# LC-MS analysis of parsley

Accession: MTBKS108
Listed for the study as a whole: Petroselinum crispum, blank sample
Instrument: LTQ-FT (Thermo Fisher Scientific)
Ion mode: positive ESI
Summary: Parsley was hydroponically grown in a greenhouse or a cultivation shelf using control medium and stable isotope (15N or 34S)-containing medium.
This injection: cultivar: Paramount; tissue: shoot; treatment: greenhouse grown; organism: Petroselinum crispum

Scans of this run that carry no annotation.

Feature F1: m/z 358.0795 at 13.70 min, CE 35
130.0454   10 | 134.0250   29 | 142.0278   12 | 143.0778   4 | 196.1418   14 | 199.0171   3 | 209.1295   2 | 211.8643   3 | 218.9889   8 | 227.1167   23 |
229.1910   34 | 242.2479   4 | 245.2677   5 | 252.0988   11 | 256.0754   3 | 261.1904   5 | 265.2445   4 | 267.9750   2 | 271.1492   100 | 287.0098   4 |
296.0939   2 | 302.3312   3 | 312.3443   23 | 313.8270   6 | 340.3829   32 | 341.2294   13 | 343.1262   4

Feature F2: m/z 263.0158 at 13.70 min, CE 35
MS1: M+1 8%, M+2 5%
81.0928   7 | 111.1299   9 | 117.9349   5 | 119.9991   6 | 121.9537   18 | 130.1040   12 | 131.1667   8 | 150.9083   6 | 161.0322   8 | 178.1460   8 |
182.9764   15 | 187.1538   10 | 199.8943   15 | 205.1253   16 | 206.9923   9 | 209.2326   13 | 218.2373   14 | 219.0654   45 | 221.2812   16 | 227.9669   28 |
229.1651   25 | 230.1670   12 | 233.0508   14 | 246.0705   40 | 246.9945   100 | 248.0998   35 | 249.0290   33 | 257.1253   24

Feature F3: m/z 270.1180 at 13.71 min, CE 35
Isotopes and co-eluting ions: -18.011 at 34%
109.0810   3 | 110.8438   2 | 118.9861   11 | 121.0429   9 | 136.0233   3 | 145.0231   16 | 153.0043   100 | 199.0875   2 | 203.1329   15 | 222.1855   4 |
225.1389   20 | 226.0976   5 | 227.1653   4 | 229.0820   25 | 233.2917   3 | 240.2475   4 | 242.0907   5 | 243.0932   16 | 251.2614   2 | 253.2076   5

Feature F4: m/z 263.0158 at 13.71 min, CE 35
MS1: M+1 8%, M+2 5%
83.9812   16 | 89.0226   4 | 130.0150   49 | 147.0355   3 | 172.2137   4 | 173.8873   14 | 174.9230   3 | 194.1942   7 | 199.9382   8 | 203.1929   5 |
204.0465   9 | 206.0692   6 | 218.0629   69 | 228.1417   21 | 229.1282   11 | 235.2710   4 | 246.1675   100 | 247.1566   5

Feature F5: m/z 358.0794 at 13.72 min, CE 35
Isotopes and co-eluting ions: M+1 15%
113.9856   5 | 130.1523   5 | 133.9435   56 | 142.1676   7 | 154.1776   3 | 178.0904   8 | 179.0741   7 | 182.1735   7 | 196.2147   13 | 206.1265   5 |
207.9350   3 | 208.9197   5 | 227.0494   10 | 240.1567   2 | 242.2725   3 | 244.2804   7 | 245.1841   19 | 252.0778   19 | 271.1904   100 | 275.2061   6 |
278.1053   6 | 297.8531   3 | 312.1548   9 | 313.1521   10 | 322.3457   17 | 340.0224   80 | 341.2989   13 | 348.3089   11

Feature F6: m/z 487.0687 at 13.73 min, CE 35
232.8211   11 | 241.1082   7 | 274.2016   7 | 288.3565   6 | 295.2117   11 | 312.8598   7 | 324.9267   24 | 339.3144   24 | 355.0927   8 | 357.3200   32 |
389.2266   11 | 397.1892   24 | 405.6892   18 | 440.9937   100 | 443.4101   9 | 451.2088   15 | 468.8935   45

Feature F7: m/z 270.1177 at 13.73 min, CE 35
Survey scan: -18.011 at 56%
118.9030   5 | 120.8875   7 | 136.9166   3 | 144.9732   16 | 149.0057   2 | 152.9692   100 | 163.0471   4 | 173.1342   5 | 185.1713   5 | 186.8909   3 |
197.0959   5 | 202.9668   6 | 225.1451   10 | 226.8887   3 | 229.0590   24 | 243.1488   7 | 247.2656   2 | 251.2141   6 | 252.1520   13 | 253.1333   9 |
254.9219   3

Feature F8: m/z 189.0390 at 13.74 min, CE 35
59.9174   7 | 69.0209   3 | 82.9160   3 | 88.9412   5 | 99.0395   3 | 110.9835   7 | 114.9385   6 | 127.0512   2 | 129.0507   38 | 130.0391   2 |
144.0094   100 | 145.1538   19 | 147.0343   24 | 156.8494   10 | 159.0214   4 | 161.0091   2 | 170.9288   49

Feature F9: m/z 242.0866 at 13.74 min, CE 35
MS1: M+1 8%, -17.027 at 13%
190.0010   17 | 197.1360   5 | 207.0027   2 | 207.8909   12 | 225.0003   100 | 225.9410   29 | 233.8013   4

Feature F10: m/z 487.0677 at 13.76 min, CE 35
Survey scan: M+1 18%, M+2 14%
162.0690   17 | 192.1550   22 | 245.1545   25 | 246.1565   17 | 261.1372   8 | 288.1220   15 | 307.1269   36 | 307.8148   17 | 320.8798   36 | 323.3548   24 |
325.0983   61 | 357.9765   19 | 440.9887   100 | 451.1375   77 | 469.3112   73

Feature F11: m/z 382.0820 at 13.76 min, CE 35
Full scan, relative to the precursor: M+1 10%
156.0906   6 | 173.1697   4 | 176.1351   3 | 179.1601   13 | 200.9117   74 | 201.9633   95 | 219.0974   100 | 220.1002   99 | 233.0636   3 | 250.1483   4 |
256.7232   13 | 274.8912   8 | 284.1779   8 | 285.8594   10 | 294.1431   10 | 303.9534   5 | 321.8057   8 | 336.1223   4 | 338.0354   15 | 340.3229   2 |
363.3424   8 | 364.1685   41 | 365.1214   11

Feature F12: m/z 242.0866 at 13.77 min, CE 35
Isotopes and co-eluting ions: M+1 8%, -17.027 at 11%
189.9697   13 | 197.0949   3 | 199.2211   2 | 206.9512   4 | 207.8860   9 | 224.0695   5 | 224.9742   100 | 225.8614   28

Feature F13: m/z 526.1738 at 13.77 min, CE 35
264.9755   31 | 273.2132   47 | 274.2238   25 | 330.9329   3 | 333.1280   4 | 347.3313   6 | 354.7118   100 | 363.1804   9 | 364.2763   13 | 365.1489   33 |
379.0812   24 | 380.1755   51 | 406.6583   14 | 436.9412   14 | 444.6966   12 | 467.4738   9 | 506.0711   8 | 507.5395   6 | 508.1998   23 | 509.3198   22

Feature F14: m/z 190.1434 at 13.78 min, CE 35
59.9198   14 | 84.9889   22 | 131.0740   2 | 144.0191   100

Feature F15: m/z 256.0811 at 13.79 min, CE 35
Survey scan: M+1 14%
123.9272   100 | 238.1146   2

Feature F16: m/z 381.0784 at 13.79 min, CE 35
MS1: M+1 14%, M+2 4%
145.1407   3 | 156.1858   7 | 201.0170   82 | 201.9006   100 | 204.9534   3 | 214.1394   5 | 218.9962   82 | 220.0177   79 | 234.1125   3 | 236.1408   3 |
253.2624   5 | 259.8325   7 | 260.9806   8 | 265.1304   3 | 272.3039   5 | 277.2391   5 | 282.1302   9 | 286.0001   9 | 300.2931   9 | 321.7851   14 |
323.0748   5 | 327.9423   4 | 338.3657   5 | 346.1021   15 | 350.1010   17 | 363.1588   23 | 364.1469   32 | 365.4067   8

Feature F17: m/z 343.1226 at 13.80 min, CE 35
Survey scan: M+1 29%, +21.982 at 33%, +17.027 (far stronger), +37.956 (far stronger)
101.0351   3 | 136.8508   24 | 142.1497   6 | 143.9465   5 | 178.1438   4 | 181.0763   8 | 198.8886   5 | 207.0438   4 | 220.9028   4 | 222.8859   3 |
223.9362   5 | 246.3090   8 | 249.1292   4 | 252.9785   3 | 270.3249   6 | 271.1389   4 | 276.7507   6 | 283.2072   4 | 296.8238   9 | 299.2937   4 |
301.8598   33 | 307.2009   17 | 308.1245   4 | 315.2795   4 | 319.8723   17 | 325.1773   100 | 326.2581   17 | 333.8214   35

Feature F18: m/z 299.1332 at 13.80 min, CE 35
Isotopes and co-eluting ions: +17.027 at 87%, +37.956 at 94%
130.0599   4 | 136.1390   6 | 137.0310   6 | 146.1923   5 | 153.1548   5 | 155.9560   8 | 162.1050   8 | 163.0468   4 | 165.2112   5 | 167.1722   8 |
170.0684   4 | 188.8000   9 | 197.0784   6 | 211.7839   4 | 222.0349   4 | 237.2283   7 | 239.1364   18 | 241.0739   4 | 253.1059   40 | 255.1197   33 |
256.9867   6 | 264.1537   7 | 271.1012   33 | 272.2520   11 | 281.0890   93 | 281.9087   11 | 284.3128   5 | 297.1519   100

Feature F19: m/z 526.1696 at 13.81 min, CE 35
274.0649   8 | 305.1885   28 | 317.8634   29 | 347.3466   94 | 355.2366   92 | 362.9490   39 | 365.2647   37 | 379.1343   64 | 380.0685   100 | 425.2455   19 |
428.0958   10 | 448.0379   27 | 461.9457   18 | 509.4810   8

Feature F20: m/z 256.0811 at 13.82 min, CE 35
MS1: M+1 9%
123.9235   100

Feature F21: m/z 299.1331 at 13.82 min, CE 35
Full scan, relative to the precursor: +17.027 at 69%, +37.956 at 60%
130.1068   4 | 137.0346   10 | 143.0018   3 | 152.9915   4 | 156.0128   5 | 162.2029   4 | 164.9593   12 | 170.0754   3 | 182.1803   3 | 194.0855   4 |
199.1071   3 | 203.1463   16 | 228.9903   6 | 235.0910   9 | 238.1573   5 | 239.0638   14 | 240.1046   10 | 240.9291   4 | 244.8433   8 | 253.0661   39 |
255.1286   37 | 261.2487   13 | 271.2894   9 | 281.1024   63 | 281.8577   8 | 283.1156   6 | 284.1007   5 | 296.9784   100

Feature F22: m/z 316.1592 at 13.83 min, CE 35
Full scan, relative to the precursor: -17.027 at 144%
98.1010   7 | 112.0044   4 | 136.1591   11 | 140.9192   19 | 154.0794   61 | 185.1077   5 | 193.1156   6 | 197.2017   5 | 200.2395   19 | 226.2161   10 |
234.2127   5 | 241.0493   10 | 245.0070   19 | 247.2336   17 | 252.1098   6 | 255.9850   5 | 270.1630   67 | 270.9415   7 | 272.2420   37 | 272.9782   17 |
280.3232   18 | 286.3183   9 | 287.6981   16 | 298.2646   100 | 299.0978   31 | 300.0114   20 | 301.1190   58 | 301.9818   23

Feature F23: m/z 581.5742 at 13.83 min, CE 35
184.2127   3 | 187.0293   2 | 191.9904   3 | 202.0311   2 | 221.1398   7 | 238.0646   88 | 239.1482   100 | 298.8633   4 | 322.0937   2 | 325.9653   6 |
351.1374   2 | 357.2911   4 | 390.2202   3 | 397.4465   3 | 401.1448   4 | 403.0873   4 | 418.9701   7 | 420.2162   3 | 434.2852   4 | 436.8639   2 |
535.1230   6 | 563.1834   10 | 563.9604   3

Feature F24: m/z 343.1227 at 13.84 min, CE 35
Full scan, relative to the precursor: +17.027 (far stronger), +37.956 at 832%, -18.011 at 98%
136.1294   4 | 136.8264   42 | 152.1047   7 | 163.0374   26 | 181.2355   17 | 192.9183   5 | 195.7710   4 | 209.2204   5 | 222.0846   32 | 228.8999   5 |
230.2648   100 | 248.2771   5 | 253.2637   8 | 255.1025   5 | 271.7392   17 | 277.2713   22 | 281.0917   4 | 289.0768   7 | 297.3056   12 | 301.9094   33 |
307.2434   26 | 308.1435   13 | 311.1785   12 | 312.8033   7 | 320.7350   6 | 325.3262   98 | 326.1555   11 | 334.2049   35

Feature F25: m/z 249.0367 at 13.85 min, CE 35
119.9579   5 | 133.0995   6 | 134.1729   4 | 145.9848   4 | 148.0204   8 | 156.0332   7 | 164.0824   6 | 166.0541   4 | 169.9824   4 | 171.0724   6 |
174.2001   5 | 186.1032   4 | 200.0096   4 | 201.0849   3 | 202.1384   6 | 202.9088   4 | 204.9774   6 | 207.0586   4 | 212.0035   7 | 213.0210   12 |
219.9845   4 | 220.9537   9 | 228.8522   8 | 230.1172   37 | 230.9604   100 | 232.0192   26 | 234.2331   5 | 240.2075   5

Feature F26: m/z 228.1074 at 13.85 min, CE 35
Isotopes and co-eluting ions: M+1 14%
168.0308   8 | 175.1303   3 | 182.0760   6 | 184.0012   2 | 192.8606   100 | 204.9598   4 | 210.1461   32 | 210.8896   17 | 216.8453   2 | 218.9397   3

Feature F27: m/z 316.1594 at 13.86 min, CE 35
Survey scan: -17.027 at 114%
94.9875   7 | 107.9211   4 | 135.9538   24 | 137.8910   4 | 144.9870   4 | 152.9961   3 | 154.1462   100 | 156.1998   8 | 175.1158   4 | 188.1109   5 |
200.2329   10 | 212.9803   4 | 220.1845   16 | 226.0873   10 | 227.0716   6 | 230.2317   6 | 241.1749   8 | 245.2491   10 | 270.2053   40 | 272.2081   14 |
273.2780   10 | 275.0388   4 | 280.2024   9 | 298.2098   71 | 299.1351   12 | 300.1349   10 | 301.2549   22 | 302.1523   9

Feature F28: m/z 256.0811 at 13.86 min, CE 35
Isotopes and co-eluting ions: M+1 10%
123.9911   97 | 124.9329   100

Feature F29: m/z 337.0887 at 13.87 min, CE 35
110.9658   5 | 113.9484   19 | 130.0933   11 | 154.0530   8 | 174.0623   70 | 175.0288   14 | 189.0160   9 | 191.0781   83 | 201.1369   5 | 204.0214   20 |
215.0404   11 | 217.0114   7 | 228.1673   5 | 233.0665   65 | 238.1172   6 | 249.1857   16 | 262.7209   5 | 265.3172   7 | 276.0200   34 | 277.1123   6 |
283.1564   9 | 292.1598   5 | 300.8958   11 | 305.0784   7 | 309.2119   5 | 318.0838   35 | 319.0021   100 | 328.1095   21

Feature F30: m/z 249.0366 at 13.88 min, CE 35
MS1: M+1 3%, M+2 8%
120.0066   19 | 131.8544   2 | 148.1133   4 | 159.1074   3 | 161.1019   3 | 170.1420   3 | 171.9107   7 | 173.1510   8 | 173.8557   3 | 183.7775   4 |
186.0802   3 | 188.9971   4 | 196.2194   2 | 202.0458   2 | 203.0293   2 | 212.0622   4 | 213.0441   4 | 214.0874   2 | 230.0387   16 | 231.0874   100 |
232.0432   24

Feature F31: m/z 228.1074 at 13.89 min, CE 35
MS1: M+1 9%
182.1223   3 | 192.8112   100 | 210.0161   19 | 210.9385   20

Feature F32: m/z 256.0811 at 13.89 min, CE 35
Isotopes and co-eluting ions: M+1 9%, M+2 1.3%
123.9863   86 | 124.8992   100

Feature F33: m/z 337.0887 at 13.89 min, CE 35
113.9562   26 | 155.9443   5 | 173.1653   10 | 174.0816   99 | 175.0655   12 | 177.1646   8 | 179.1312   6 | 191.1195   90 | 200.0822   6 | 204.1405   14 |
205.0960   10 | 215.0550   7 | 221.1917   6 | 233.1464   75 | 248.1207   8 | 249.1926   10 | 261.1419   19 | 276.1655   65 | 290.1979   10 | 291.0265   11 |
293.0608   17 | 301.2211   24 | 302.2014   5 | 309.1363   7 | 318.3061   46 | 319.0885   100 | 327.9937   18 | 329.0887   6

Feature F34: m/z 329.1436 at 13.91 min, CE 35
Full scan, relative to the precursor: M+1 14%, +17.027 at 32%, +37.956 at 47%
136.8456   6 | 148.9541   7 | 156.0663   28 | 157.9575   9 | 165.7985   8 | 166.9994   19 | 173.0600   25 | 174.9048   12 | 177.0022   10 | 181.9732   4 |
192.0758   5 | 196.9662   13 | 201.0370   12 | 213.0262   5 | 226.9753   4 | 240.0091   19 | 252.9230   38 | 255.2677   5 | 264.8083   5 | 276.9731   5 |
282.9149   16 | 284.0651   12 | 293.3394   5 | 294.3207   6 | 295.2280   31 | 311.0218   60 | 312.2365   100 | 314.1190   10

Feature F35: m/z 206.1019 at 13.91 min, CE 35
84.0189   3 | 142.0565   4 | 160.1138   32 | 170.0012   100 | 187.9924   36

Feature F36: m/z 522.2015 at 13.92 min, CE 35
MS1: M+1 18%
231.0801   13 | 294.9962   18 | 320.1254   13 | 325.0882   28 | 325.9345   39 | 342.7349   79 | 343.9130   59 | 351.2165   8 | 358.1199   18 | 383.2545   10 |
391.1817   26 | 421.9507   20 | 461.5073   30 | 469.2656   31 | 487.3830   10 | 505.2250   100 | 505.9706   10

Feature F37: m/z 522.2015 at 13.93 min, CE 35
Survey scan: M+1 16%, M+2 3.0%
179.1239   5 | 206.1563   5 | 216.2132   3 | 294.2307   3 | 324.0560   5 | 324.9183   80 | 339.0919   6 | 342.1483   18 | 342.8007   100 | 375.0664   7 |
475.4887   6 | 485.2433   6 | 503.9926   19 | 504.6142   4 | 505.3007   13

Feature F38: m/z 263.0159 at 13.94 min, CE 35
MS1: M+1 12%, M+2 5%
130.0461   6 | 134.0501   23 | 145.9664   3 | 169.1198   2 | 180.1450   4 | 190.1621   2 | 200.0322   4 | 207.0800   3 | 217.0681   16 | 218.2463   3 |
226.9574   17 | 227.9046   6 | 244.0410   5 | 245.0578   100 | 246.0896   14

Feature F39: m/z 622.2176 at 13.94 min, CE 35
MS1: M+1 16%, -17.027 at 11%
210.9923   10 | 228.8658   7 | 246.9135   3 | 255.0508   20 | 264.2963   3 | 264.9709   20 | 268.9808   5 | 286.9644   7 | 304.7980   2 | 322.8397   100 |
325.0757   6 | 361.0146   3 | 396.8231   21 | 401.0076   6 | 404.6568   6 | 418.7444   15 | 436.3018   9 | 437.0543   4 | 459.4773   2 | 472.6593   6 |
532.2164   2 | 533.1360   2 | 550.6351   10 | 568.5065   5 | 584.8425   5 | 585.9352   15 | 586.7601   44 | 604.4078   5

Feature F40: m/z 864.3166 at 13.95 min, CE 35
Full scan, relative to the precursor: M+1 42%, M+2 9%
354.7504   88 | 525.6005   59 | 613.1934   49 | 732.2393   55 | 740.1843   100 | 774.2843   69

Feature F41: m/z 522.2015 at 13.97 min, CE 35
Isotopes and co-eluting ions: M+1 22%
162.9759   2 | 204.1421   3 | 233.0254   3 | 301.1281   3 | 319.1942   6 | 324.2180   12 | 324.8727   77 | 337.8516   2 | 340.7442   7 | 341.7643   11 |
342.6920   100 | 393.2064   4 | 424.4406   2 | 468.7952   6 | 486.3498   3 | 498.9260   3 | 502.7690   5 | 503.8000   11 | 504.7107   11 | 505.4671   4

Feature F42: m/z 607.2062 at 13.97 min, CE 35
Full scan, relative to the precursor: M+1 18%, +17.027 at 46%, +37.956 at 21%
230.9909   7 | 260.2098   4 | 271.0699   4 | 285.0267   13 | 322.7061   19 | 324.9274   21 | 339.1008   6 | 358.3166   4 | 397.0655   7 | 400.3618   10 |
405.2419   5 | 427.0677   18 | 435.3256   3 | 445.1517   12 | 468.2726   3 | 471.9851   9 | 474.3428   38 | 475.0522   12 | 476.3796   9 | 478.4503   3 |
499.2010   4 | 505.3188   12 | 527.3945   13 | 528.2981   4 | 546.5921   6 | 561.1445   6 | 589.0118   100 | 590.0789   7

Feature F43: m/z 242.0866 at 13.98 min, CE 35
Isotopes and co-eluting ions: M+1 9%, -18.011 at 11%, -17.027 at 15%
116.9903   4 | 174.1411   7 | 182.1520   29 | 185.0407   4 | 196.1736   43 | 200.1491   23 | 206.9174   10 | 214.1191   26 | 219.2545   12 | 224.2562   100 |
224.9811   87

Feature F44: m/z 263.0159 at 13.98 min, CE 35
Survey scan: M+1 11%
116.0890   2 | 133.9585   10 | 147.0744   4 | 217.0327   5 | 227.1691   13 | 227.9867   26 | 245.0027   100 | 246.0079   36

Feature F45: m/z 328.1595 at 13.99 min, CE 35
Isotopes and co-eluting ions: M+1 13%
117.9556   4 | 148.0239   18 | 165.9407   100 | 310.1674   7

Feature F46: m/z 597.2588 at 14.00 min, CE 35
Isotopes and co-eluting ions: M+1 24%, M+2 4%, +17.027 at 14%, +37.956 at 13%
201.2163   5 | 233.0591   11 | 274.8121   10 | 298.8922   5 | 334.1790   4 | 350.0731   9 | 366.1251   3 | 427.6788   6 | 431.2593   4 | 434.3029   5 |
435.1731   12 | 464.0308   8 | 465.2587   100 | 481.4226   8 | 492.4526   6 | 507.3008   33 | 517.0770   5 | 543.4022   11 | 553.4124   6 | 561.4960   8 |
566.4979   27 | 579.1519   15

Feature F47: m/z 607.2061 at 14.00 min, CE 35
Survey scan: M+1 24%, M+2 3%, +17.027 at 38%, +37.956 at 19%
180.9748   18 | 230.1968   27 | 260.9381   28 | 351.0475   100 | 359.0095   16 | 377.2170   27 | 403.3000   16 | 435.2172   16 | 441.8459   14 | 454.8199   18 |
459.9850   41 | 475.0612   78 | 480.0486   19 | 518.4619   32 | 521.0348   44 | 571.0621   34 | 589.1672   49

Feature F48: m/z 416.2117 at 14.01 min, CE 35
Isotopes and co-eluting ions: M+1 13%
118.0498   30 | 136.8756   100 | 298.2036   10 | 298.9876   34

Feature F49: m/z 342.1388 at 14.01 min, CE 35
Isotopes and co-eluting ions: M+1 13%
117.9076   100 | 123.0296   3 | 141.8135   3 | 162.8820   14 | 180.0514   36 | 228.1329   2 | 281.0532   2 | 282.3148   3 | 296.1090   3 | 306.1529   5 |
323.9069   20 | 325.0655   8

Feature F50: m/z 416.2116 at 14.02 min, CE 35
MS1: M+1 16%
118.0286   36 | 136.8833   100 | 298.2091   16 | 298.9039   36 | 398.1176   2

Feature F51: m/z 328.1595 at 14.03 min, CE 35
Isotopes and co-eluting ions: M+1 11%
148.0231   27 | 155.2034   3 | 165.9908   100 | 196.0885   4 | 226.8111   2 | 238.1352   3 | 266.0956   3 | 282.1640   4 | 293.2693   2 | 306.1450   3 |
310.0056   29 | 311.1639   11 | 319.2708   8
